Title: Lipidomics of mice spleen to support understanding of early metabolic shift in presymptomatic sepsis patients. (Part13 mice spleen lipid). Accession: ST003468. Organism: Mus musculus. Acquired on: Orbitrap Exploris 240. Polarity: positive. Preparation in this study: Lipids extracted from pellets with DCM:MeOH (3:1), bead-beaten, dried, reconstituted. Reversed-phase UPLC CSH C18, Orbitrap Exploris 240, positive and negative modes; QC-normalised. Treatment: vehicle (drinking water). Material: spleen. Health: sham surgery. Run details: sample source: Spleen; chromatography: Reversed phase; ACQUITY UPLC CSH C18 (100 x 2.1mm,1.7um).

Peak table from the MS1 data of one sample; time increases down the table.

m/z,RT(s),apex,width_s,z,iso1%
530.324,83,1.6e6,3,1,29
331.224,83,1.1e6,5,1,18
476.373,83,8.0e5,4,1,30
368.316,83,5.1e5,5,-,-
594.376,83,4.4e5,8,1,34
319.284,83,4.3e5,5,-,-
347.198,83,3.4e5,5,-,-
354.300,83,1.3e6,5,1,19
449.079,83,9.6e5,3,-,-
382.332,83,9.5e5,7,1,28
251.047,83,9.4e5,4,-,-
526.431,83,7.7e5,9,-,-
431.068,83,6.5e5,3,-,-
402.358,84,1.2e6,4,-,-
436.261,84,5.4e5,3,-,-
512.416,85,3.0e6,4,1,31
270.316,85,1.3e6,5,-,-
219.174,85,9.8e5,3,-,-
285.010,85,5.5e5,6,-,-
454.293,85,2.0e6,4,-,-
528.393,85,1.4e6,5,-,-
241.074,85,8.0e5,5,-,-
496.171,85,7.9e5,5,-,-
209.011,85,5.2e5,4,-,-
282.051,86,3.5e6,4,-,-
203.086,86,2.5e6,3,-,-
449.114,86,2.4e6,4,1,31
283.048,86,2.1e6,4,-,-
283.030,86,1.8e6,3,-,-
226.042,86,1.7e6,4,-,-
341.109,86,1.6e6,3,-,-
375.095,86,1.4e6,3,-,-
250.038,86,1.4e6,3,-,-
322.077,86,1.3e6,4,-,-
462.147,86,1.1e6,4,-,-
590.348,86,1.0e6,5,-,-
438.379,86,6.4e5,12,-,-
529.120,86,3.8e5,5,-,-
468.390,87,4.0e6,3,1,24
256.300,87,3.1e6,3,-,-
207.032,87,2.3e6,5,-,-
227.040,87,1.3e6,4,-,-
229.001,87,8.1e5,5,-,-
482.405,87,7.5e5,11,-,-
552.196,87,7.2e5,5,-,-
489.128,87,5.7e5,5,-,-
494.173,87,2.9e6,5,1,41
576.332,87,2.0e6,5,-,-
399.311,87,1.3e6,3,-,-
558.320,87,9.6e5,3,-,-
357.300,87,9.5e5,3,-,-
439.303,88,5.9e5,4,-,-
339.289,88,5.2e5,3,-,-
417.321,88,4.4e5,3,-,-
424.363,88,3.8e6,3,1,22
407.337,88,9.8e5,3,-,-
487.352,89,1.1e6,3,1,29
250.086,89,1.0e6,3,1,18
379.238,89,5.4e5,3,-,-
400.167,89,5.0e5,3,-,-
435.301,89,4.8e5,3,-,-
480.309,90,1.1e6,5,1,24
407.269,90,3.7e5,3,1,38
336.326,90,3.6e5,5,-,-
452.374,90,1.3e6,5,1,26
363.311,91,2.3e6,3,1,19
380.337,91,1.6e6,4,1,21
436.400,91,6.3e5,3,1,24
387.205,91,4.6e5,3,-,-
431.068,91,4.5e5,5,1,44
483.268,91,4.3e5,6,1,38
488.337,91,4.1e5,3,1,24
686.575,91,3.9e5,3,1,44
368.352,91,3.5e5,3,-,-
523.097,92,1.7e6,4,1,48
548.371,92,1.6e6,5,1,31
540.124,92,1.5e6,3,1,46
352.321,92,1.1e6,4,1,26
480.345,92,7.1e5,4,1,29
385.195,92,4.7e5,4,1,18
568.155,92,4.5e5,3,1,54
324.290,92,4.1e5,5,-,-
425.410,92,3.9e5,4,-,-
311.164,92,5.6e5,5,1,27
319.284,94,1.8e6,4,1,19
412.379,94,1.2e6,4,1,29
336.311,94,4.7e5,4,1,16
392.374,94,3.8e5,4,1,27
373.081,94,6.1e5,3,1,32
357.067,94,4.8e5,4,-,-
414.358,94,4.0e5,5,1,26
333.300,94,4.0e5,8,1,21
654.332,95,2.6e6,4,1,37
710.395,95,1.3e6,4,1,38
637.306,95,8.0e5,4,1,33
682.363,95,7.1e5,3,1,38
482.361,96,9.2e5,5,1,26
510.356,96,9.5e5,5,1,29
710.777,96,3.4e5,9,-,-
438.298,97,1.6e6,4,1,22
311.258,97,8.1e5,5,1,24
279.232,97,3.4e5,5,1,19
532.421,100,1.5e6,4,1,32
508.376,100,1.4e6,5,1,32
441.321,100,1.3e6,4,1,25
504.390,100,1.2e6,3,1,31
481.314,100,1.2e6,4,1,25
381.300,100,9.5e5,3,1,24
476.358,100,7.9e5,4,1,36
518.405,100,4.8e5,4,1,32
459.332,100,4.3e5,3,1,25
464.314,102,7.3e5,5,1,24
523.097,103,6.7e5,7,1,47
345.279,103,6.2e5,4,1,30
505.087,104,7.7e5,5,1,46
540.124,104,6.0e5,4,1,48
650.439,104,3.4e5,12,1,32
568.156,104,4.3e5,3,1,51
344.316,104,3.9e5,3,1,22
462.313,105,1.6e6,3,1,31
434.282,105,6.1e5,4,1,28
389.224,105,6.0e5,4,1,27
464.410,108,1.2e6,4,1,35
369.200,109,1.9e6,3,1,25
382.368,110,3.7e6,4,1,24
521.118,110,7.4e5,4,1,45
354.337,110,6.6e5,6,1,27
312.362,110,5.9e5,4,1,22
716.552,110,3.6e5,4,1,38
300.290,110,6.4e5,3,1,16
672.526,112,4.6e5,4,1,45
523.097,113,2.0e6,4,1,48
568.155,113,5.7e5,4,1,46
540.124,113,5.5e5,5,1,47
540.160,114,4.9e5,4,1,51
408.293,115,2.6e6,4,1,26
470.215,115,1.4e6,4,1,26
628.500,115,6.5e5,4,1,35
502.353,115,3.5e5,4,1,38
427.303,116,1.2e6,4,1,23
546.353,116,8.1e5,4,1,25
387.311,116,7.3e5,5,1,27
450.379,116,5.4e5,4,-,-
369.384,116,5.3e5,4,1,28
530.384,116,4.0e5,5,1,34
454.389,117,1.2e6,4,1,29
370.332,117,4.1e5,9,1,21
314.342,118,2.1e6,3,1,25
336.326,118,3.6e5,3,1,28
369.199,118,1.8e6,3,1,26
354.337,118,1.0e6,3,1,22
550.387,119,1.4e6,3,-,-
523.097,119,1.0e6,3,-,-
524.098,119,8.1e5,2,-,-
430.389,120,1.1e6,3,-,-
229.001,120,1.4e6,3,-,-
540.446,120,1.3e6,5,-,-
227.022,121,3.9e6,5,-,-
568.192,121,3.8e6,6,1,43
225.061,121,3.7e6,4,-,-
482.324,121,3.6e6,5,1,28
285.009,121,3.2e6,3,-,-
503.107,121,3.1e6,4,1,51
429.089,121,2.5e6,3,-,-
248.059,121,2.5e6,4,-,-
536.165,121,2.2e6,5,-,-
267.000,121,1.9e6,5,-,-
581.188,121,1.6e6,5,-,-
227.451,121,1.4e6,4,-,-
282.052,121,1.3e6,6,-,-
207.033,121,1.1e6,5,-,-
359.065,121,8.1e5,5,-,-
574.431,123,3.6e6,5,1,59
268.978,123,1.1e6,5,-,-
523.324,124,2.7e6,3,-,-
546.400,124,1.5e6,4,1,37
539.298,124,1.2e6,3,-,-
560.416,124,9.5e5,3,-,-
425.225,124,5.2e5,3,-,-
270.315,125,4.7e5,3,-,-
523.097,126,1.0e6,4,1,50
540.123,126,8.0e5,6,-,-
597.116,126,6.5e5,5,1,54
452.395,127,9.2e5,5,1,31
645.466,127,4.3e5,3,2,51
714.605,129,1.6e6,2,1,43
743.640,129,6.0e5,2,1,30
728.625,129,4.7e5,2,-,-
704.585,130,6.1e5,5,1,39
729.486,130,4.7e5,5,1,37
685.578,131,3.3e6,7,-,-
713.512,131,3.3e6,3,1,40
690.533,131,2.7e6,7,-,-
331.284,131,2.0e6,4,1,24
735.485,131,1.9e6,3,1,39
714.473,131,1.8e6,5,1,46
683.543,131,1.6e6,3,1,25
762.504,131,1.5e6,3,1,34
685.521,131,1.5e6,5,1,36
1037.772,131,1.2e6,3,1,58
